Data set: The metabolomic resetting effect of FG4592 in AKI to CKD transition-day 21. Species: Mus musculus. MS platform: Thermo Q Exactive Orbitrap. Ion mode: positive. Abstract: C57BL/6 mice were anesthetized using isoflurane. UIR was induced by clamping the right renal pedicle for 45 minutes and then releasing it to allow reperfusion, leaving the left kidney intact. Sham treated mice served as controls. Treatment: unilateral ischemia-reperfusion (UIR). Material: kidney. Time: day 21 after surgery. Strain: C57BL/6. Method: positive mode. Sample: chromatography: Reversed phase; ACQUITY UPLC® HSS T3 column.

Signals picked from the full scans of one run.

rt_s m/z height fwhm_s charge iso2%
193 231.2 2.5e5 4 - -
193 115.1 2.3e5 13 - -
193 218.1 2.3e5 10 - -
193 139.1 2.2e5 38 - -
193 179.1 2.2e5 26 - -
193 135.0 2.0e5 14 - -
193 156.1 1.8e5 12 - -
194 128.1 1.3e6 17 - -
194 276.1 8.5e5 23 1 -
194 182.1 4.8e5 6 - -
194 107.1 3.5e5 10 - -
194 152.1 3.0e5 13 - -
194 139.1 2.3e5 14 - -
194 197.1 1.9e5 30 - -
194 206.0 1.8e5 10 - -
194 264.1 1.8e5 13 - -
196 123.1 2.2e6 12 - -
196 196.1 2.0e6 15 1 -
196 140.1 3.6e5 9 - -
196 258.1 3.5e5 12 - -
197 171.1 2.1e6 6 - -
197 136.1 7.6e5 25 - -
197 128.1 3.7e5 5 - -
197 99.0 2.5e5 10 - -
197 147.1 2.0e5 8 - -
199 224.1 1.0e6 22 1 -
199 144.1 1.0e6 9 1 -
199 114.1 6.4e5 159 - -
199 166.1 5.9e5 11 1 -
199 137.1 3.8e5 13 - -
199 98.1 3.5e5 126 - -
199 249.1 3.2e5 15 - -
199 185.1 2.4e5 40 - -
199 247.1 1.9e5 9 - -
200 205.1 2.9e6 30 - -
200 145.0 2.6e6 16 - -
200 183.0 9.7e5 9 - -
200 126.1 8.3e5 11 - -
200 237.2 4.6e5 15 - -
200 158.1 4.5e5 25 - -
200 110.1 3.3e5 12 - -
200 139.0 2.7e5 27 - -
200 151.0 2.4e5 152 - -
200 100.1 2.4e5 8 - -
200 143.1 2.3e5 28 - -
200 179.1 2.3e5 15 - -
200 156.1 1.8e5 6 - -
202 182.1 1.1e6 8 - -
202 160.0 8.7e5 14 1 -
202 140.1 4.1e5 8 - -
202 222.1 3.5e5 16 - -
202 140.0 3.2e5 14 - -
202 187.1 3.1e5 18 - -
202 125.1 2.3e5 17 - -
202 243.1 2.1e5 16 - -
202 141.1 2.1e5 30 - -
203 114.0 1.5e6 278 - -
203 144.1 1.2e6 11 - -
203 144.1 1.1e6 12 - -
203 130.1 8.2e5 22 - -
205 123.1 2.3e6 28 - -
205 128.1 1.2e6 6 - -
205 115.0 5.2e5 11 - -
205 121.0 4.0e5 41 - -
206 113.0 2.6e6 59 - -
206 127.0 2.4e6 25 - -
206 114.1 7.2e5 157 - -
206 166.1 5.7e5 28 - -
206 138.1 4.7e5 10 - -
206 146.1 4.5e5 18 - -
206 140.1 4.2e5 10 - -
206 221.1 3.8e5 6 - -
206 99.0 2.5e5 16 - -
206 154.1 2.3e5 34 - -
206 230.1 1.9e5 13 - -
208 123.1 2.2e6 7 - -
208 102.1 1.3e6 33 1 -
208 129.1 8.1e5 9 - -
208 245.1 4.7e5 7 - -
208 110.1 3.9e5 22 - -
208 163.0 2.9e5 52 - -
208 156.1 2.1e5 13 - -
208 117.1 1.9e5 7 - -
209 199.2 1.3e6 44 1 -
209 88.1 3.2e5 40 - -
209 221.2 2.4e5 19 - -
211 171.1 2.0e6 9 - -
211 143.0 1.1e6 22 - -
211 104.1 1.0e6 36 - -
211 158.1 4.6e5 30 - -
211 140.0 3.5e5 22 - -
211 117.1 2.0e5 12 - -
211 248.1 1.8e5 12 - -
212 102.1 1.8e6 25 1 -
212 128.1 1.3e6 21 - -
212 160.0 8.5e5 22 - -
212 153.0 8.5e5 19 - -
212 230.1 4.5e5 12 - -
212 307.1 4.2e5 7 - -
212 153.1 4.1e5 21 - -
212 99.1 3.7e5 7 - -
212 327.0 3.4e5 10 - -
212 169.1 3.1e5 43 - -
212 125.1 2.3e5 21 - -
214 136.1 3.3e6 7 1 6
214 145.1 2.3e6 6 - -
214 156.0 8.2e5 46 1 -
214 107.1 4.5e5 6 - -
214 217.2 2.8e5 40 - -
214 115.1 2.7e5 13 - -
214 170.1 2.3e5 41 - -
214 162.1 1.8e5 25 - -
214 148.1 1.8e5 9 - -
215 143.0 1.0e6 30 - -
215 144.1 1.0e6 9 1 -
215 144.1 9.9e5 19 1 -
215 151.1 4.7e5 6 - -
215 143.1 2.3e5 6 - -
215 112.1 2.3e5 81 - -
217 171.1 2.0e6 4 1 -
217 128.1 1.2e6 6 - -
217 132.0 6.3e5 15 - -
217 193.0 5.7e5 285 - -
217 119.1 4.8e5 19 - -
217 160.1 4.5e5 27 - -
217 154.0 3.2e5 33 - -
217 142.1 3.0e5 22 - -
217 139.1 2.6e5 9 - -
218 123.0 2.0e6 9 - -
218 147.0 1.3e6 9 1 13
218 119.0 9.4e5 7 - -
218 137.1 5.9e5 6 - -
218 121.1 4.4e5 25 - -
218 249.1 3.3e5 28 - -
218 460.2 2.2e5 7 - -
218 179.1 1.9e5 16 - -
220 150.0 1.9e6 6 1 17
220 159.0 1.8e6 6 - -
220 130.1 7.3e5 18 - -
220 158.1 4.9e5 34 - -
220 100.0 3.9e5 15 - -
220 187.1 3.6e5 9 - -
220 206.1 2.5e5 10 - -
220 135.1 2.4e5 30 - -
220 204.1 1.9e5 24 - -
221 144.1 1.0e6 7 - -
221 146.1 4.3e5 13 - -
221 121.0 3.6e5 27 - -
221 179.1 2.7e5 25 - -
221 139.0 2.4e5 33 - -
221 162.1 2.0e5 59 - -
221 478.1 2.0e5 21 - -
221 214.1 1.9e5 91 - -
221 100.1 1.9e5 13 - -
223 128.1 1.1e6 6 - -
223 156.1 2.0e5 27 - -
224 182.1 1.7e6 9 - -
224 100.1 2.2e5 10 - -
226 132.1 7.1e5 25 - -
226 229.2 3.3e5 7 - -
226 221.1 2.9e5 6 - -
226 84.1 2.0e5 45 - -
227 205.1 2.8e6 10 - -
227 119.1 4.8e5 15 - -
227 140.1 3.8e5 6 - -
227 185.1 2.3e5 44 - -
229 127.0 2.4e6 4 1 -
229 159.0 1.8e6 12 1 -
229 142.0 1.0e6 179 - -
229 224.1 8.1e5 30 - -
229 177.0 7.7e5 201 - -
229 120.0 3.5e5 213 - -
229 99.0 3.1e5 21 - -
229 121.1 2.9e5 9 - -
229 176.1 2.3e5 18 - -
229 204.1 2.0e5 10 - -
230 137.0 3.6e6 13 1 -
230 145.0 2.6e6 12 - -
230 171.1 2.1e6 19 1 -
230 116.1 1.3e6 19 1 -
230 144.1 9.9e5 7 1 -
230 153.0 7.4e5 12 - -
230 132.0 5.8e5 6 - -
230 88.1 3.2e5 58 - -
230 115.1 2.8e5 12 - -
230 163.0 2.4e5 9 - -
230 158.1 2.4e5 7 - -
230 120.1 2.3e5 15 - -
230 125.1 2.3e5 21 - -
230 122.1 1.9e5 114 - -
232 126.1 9.2e5 9 - -
232 114.1 5.5e5 19 - -
232 237.2 4.8e5 12 - -
232 153.1 2.9e5 7 - -
232 135.1 2.2e5 16 - -
233 218.1 1.1e6 12 - -
233 144.1 9.4e5 18 - -
233 131.1 3.4e5 33 - -
233 142.1 2.6e5 21 - -
233 88.1 2.6e5 7 - -
233 127.1 2.0e5 16 - -
235 127.0 2.4e6 19 1 30
235 123.1 1.9e6 9 - -
235 128.1 1.3e6 15 - -
235 104.1 1.1e6 12 - -
235 155.0 7.1e5 7 - -
235 138.1 4.7e5 18 - -
235 146.1 4.5e5 34 - -
235 140.0 3.7e5 21 - -
235 152.1 3.1e5 19 - -
235 169.1 2.8e5 19 - -
235 221.2 2.4e5 12 - -
235 130.0 2.2e5 37 - -
236 218.1 8.1e5 7 - -
236 160.0 7.5e5 9 - -
236 114.1 6.6e5 6 - -
236 115.0 5.9e5 75 - -
236 166.1 5.7e5 31 - -
236 140.1 3.6e5 21 - -
236 163.0 2.5e5 7 - -
236 139.0 2.4e5 22 - -
237 123.1 1.9e6 31 - -
237 128.1 1.1e6 4 - -
237 221.1 3.6e5 7 - -
237 110.1 3.5e5 18 - -
237 186.1 2.8e5 24 - -
237 132.1 2.7e5 10 - -
237 436.3 2.5e5 61 - -
237 174.1 2.0e5 30 - -
239 159.0 1.8e6 6 - -
239 160.0 8.5e5 7 1 -
239 129.1 7.6e5 9 - -
239 237.2 5.4e5 19 - -
239 187.1 3.6e5 30 - -
239 100.1 3.5e5 9 - -
239 129.1 3.2e5 6 - -
240 145.0 2.8e6 12 - -
240 128.1 1.3e6 18 - -
240 199.2 1.1e6 21 1 -
240 127.1 8.3e5 7 - -
240 151.1 5.0e5 7 - -
240 100.0 3.9e5 9 - -
240 206.1 3.0e5 9 - -
240 174.1 2.8e5 36 - -
240 99.0 2.8e5 18 - -
240 167.1 2.0e5 30 - -
240 231.2 2.0e5 13 - -
240 163.1 1.9e5 36 - -
242 123.1 1.6e6 6 - -
242 410.3 9.2e5 10 1 -
242 183.0 9.1e5 6 1 -
242 160.1 3.8e5 16 - -
242 121.0 3.5e5 24 - -
242 120.1 3.3e5 79 - -
242 125.1 2.8e5 21 - -
242 133.1 2.7e5 9 - -
242 179.1 2.3e5 12 - -
242 154.1 2.2e5 15 - -
243 137.0 3.5e6 25 1 -
243 171.1 2.0e6 9 - -
243 128.1 1.1e6 5 - -
243 144.1 9.9e5 16 - -
243 129.1 6.2e5 6 - -
243 151.1 5.6e5 28 - -
243 167.1 2.7e5 56 - -
245 159.0 1.8e6 12 - -
245 99.1 4.2e5 12 - -
245 176.0 3.8e5 18 - -
245 188.1 2.0e5 39 - -
246 160.0 8.8e5 5 - -
246 218.1 3.6e5 19 - -
246 221.2 2.2e5 9 - -
246 89.1 2.1e5 162 - -
248 145.0 2.7e6 13 - -
248 101.1 1.9e6 42 - -
248 107.1 5.4e5 39 - -
248 140.1 3.9e5 19 - -
248 182.1 3.1e5 24 - -
248 135.1 3.0e5 25 - -
249 205.1 3.0e6 28 1 -
249 171.1 2.1e6 6 1 -
249 159.0 1.8e6 177 - -
249 116.1 1.2e6 24 - -
249 126.1 9.5e5 68 - -
249 160.0 9.0e5 8 - -
249 136.1 7.5e5 6 - -
249 153.0 7.1e5 15 - -
249 119.1 5.6e5 30 - -
249 114.1 5.3e5 125 - -
249 138.1 5.1e5 10 - -
249 137.1 3.8e5 22 - -
249 126.0 3.3e5 71 - -
249 169.1 3.0e5 6 - -
249 158.0 2.9e5 22 - -
251 110.1 3.0e5 23 - -
251 131.1 2.9e5 18 - -
251 142.1 2.6e5 45 - -
251 117.1 2.3e5 21 - -
251 155.1 2.2e5 12 - -
251 168.1 2.1e5 18 - -
252 144.0 2.9e5 139 - -
252 152.1 2.8e5 16 - -
252 179.1 2.1e5 9 - -
252 174.1 1.9e5 113 - -
254 183.0 8.6e5 6 - -
254 153.1 4.1e5 18 - -
254 99.1 4.1e5 24 - -
254 163.0 2.7e5 59 - -
254 149.0 1.9e5 21 - -
255 171.1 2.1e6 9 1 -
255 123.1 1.7e6 18 - -
255 128.1 1.2e6 7 - -
255 107.1 4.6e5 6 - -
255 160.1 4.1e5 16 - -
255 121.0 4.0e5 50 - -
255 237.1 4.0e5 7 - -
255 143.1 2.0e5 45 - -
257 127.0 2.4e6 22 - -
257 104.1 1.4e6 19 - -
257 138.1 4.9e5 7 - -
257 100.1 1.9e5 31 - -
258 144.1 9.4e5 19 1 -
258 237.2 5.5e5 11 - -
258 132.1 5.4e5 10 - -
258 158.1 4.4e5 57 - -
258 100.0 3.8e5 6 - -
258 217.2 3.6e5 54 - -
258 99.0 3.0e5 21 - -
258 187.1 2.9e5 7 - -
258 169.1 2.8e5 16 - -
258 125.1 2.5e5 13 - -
258 398.1 2.3e5 10 - -
258 168.1 2.3e5 12 - -
258 149.1 1.9e5 30 - -
260 199.2 1.3e6 18 1 -
260 153.0 7.2e5 10 - -
260 107.1 5.1e5 11 - -
260 140.0 3.6e5 54 - -
260 121.0 3.3e5 6 - -
260 158.0 3.3e5 12 - -
260 146.1 3.0e5 42 - -
260 152.1 2.9e5 6 - -
260 121.1 2.6e5 15 - -
261 145.0 2.6e6 21 1 -
261 144.1 8.5e5 19 - -
261 166.1 5.4e5 24 - -
261 131.1 3.0e5 14 - -
261 135.1 2.4e5 6 - -
261 167.1 2.3e5 88 - -
261 155.1 2.0e5 15 - -
263 113.0 1.6e6 6 - -
263 152.1 2.8e5 27 - -
263 185.0 2.1e5 60 - -
264 140.1 3.6e5 6 - -
264 88.1 2.4e5 12 - -
266 143.0 1.0e6 51 - -
266 129.1 4.3e5 144 - -
266 153.1 4.0e5 9 - -
266 167.0 3.5e5 91 - -
266 120.1 2.4e5 23 - -
267 171.1 2.2e6 12 - -
267 102.1 1.7e6 21 - -
267 128.1 1.3e6 46 1 -
267 183.0 1.2e6 42 - -
267 160.0 9.8e5 11 - -
267 156.0 9.5e5 30 - -
267 224.1 7.5e5 18 - -
267 90.1 6.7e5 215 - -
267 153.0 6.3e5 11 - -
267 158.1 4.5e5 21 1 -
267 88.0 3.8e5 50 - -
267 137.1 3.8e5 9 - -
267 237.1 3.7e5 8 - -
267 120.1 2.8e5 27 - -
267 179.1 2.3e5 11 - -
267 154.1 2.3e5 98 - -
267 221.2 2.2e5 39 - -
267 182.1 2.1e5 12 - -
269 151.1 4.6e5 6 - -
269 125.1 2.6e5 21 - -
269 142.0 2.2e5 26 - -
269 170.1 2.1e5 68 - -
270 127.0 2.2e6 18 1 4
270 123.1 1.7e6 6 - -
270 167.1 2.0e5 38 - -
272 205.1 2.7e6 20 1 -
272 194.1 7.7e5 29 - -
272 119.1 4.7e5 26 - -
272 138.1 4.4e5 6 - -
272 187.1 3.2e5 17 - -
272 158.0 3.0e5 17 - -
272 139.0 2.6e5 33 - -
272 168.1 2.5e5 15 - -
272 133.1 2.3e5 11 - -
273 145.0 2.5e6 8 - -
273 123.1 1.5e6 5 - -
273 294.2 4.1e5 26 - -
273 160.1 3.5e5 15 - -
273 100.1 3.4e5 9 - -
273 249.1 3.2e5 57 - -
